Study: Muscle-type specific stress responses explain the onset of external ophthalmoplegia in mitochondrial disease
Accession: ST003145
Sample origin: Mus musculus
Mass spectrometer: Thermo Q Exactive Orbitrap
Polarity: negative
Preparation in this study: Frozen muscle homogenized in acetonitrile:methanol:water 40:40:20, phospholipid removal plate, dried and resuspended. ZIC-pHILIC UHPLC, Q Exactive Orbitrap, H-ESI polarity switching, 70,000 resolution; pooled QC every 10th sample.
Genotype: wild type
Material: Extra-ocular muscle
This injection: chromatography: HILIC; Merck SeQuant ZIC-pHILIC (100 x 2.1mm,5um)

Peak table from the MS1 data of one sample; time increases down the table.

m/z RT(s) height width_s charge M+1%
61.006 816 4.6e6 7 - -
133.014 816 2.8e5 21 - -
227.202 819 3.5e5 72 - -
312.876 819 2.4e5 12 - -
355.873 820 8.6e5 20 - -
115.040 820 2.4e5 7 - -
202.934 821 3.6e5 9 - -
408.855 821 3.6e5 7 - -
164.964 821 3.4e5 8 - -
456.860 822 4.3e5 32 - -
416.842 823 1.9e6 21 - -
522.806 823 5.5e5 10 - -
478.842 823 3.7e5 6 - -
222.915 823 3.6e5 38 - -
456.834 824 5.6e5 20 - -
103.015 824 3.8e5 30 - -
350.870 827 1.7e6 23 - -
500.824 827 4.9e5 23 - -
61.018 829 3.8e5 15 - -
115.077 829 3.4e5 11 - -
60.968 829 3.4e5 159 - -
154.062 830 3.8e5 64 - -
116.072 830 2.9e5 15 - -
310.878 831 3.1e6 37 - -
372.878 831 9.3e5 27 - -
102.056 831 3.2e5 18 - -
116.960 833 4.1e6 11 - -
288.896 833 2.1e6 41 - -
394.860 833 6.2e5 20 - -
246.904 833 4.3e5 43 - -
59.985 833 3.9e5 9 - -
124.002 834 9.8e5 15 - -
61.006 836 5.9e6 6 - -
129.092 836 1.9e5 16 - -
202.934 837 2.2e5 8 - -
346.854 837 2.1e5 15 - -
199.170 837 1.9e5 13 - -
432.816 838 7.2e5 27 - -
410.834 838 4.2e5 33 - -
178.934 840 1.1e6 46 - -
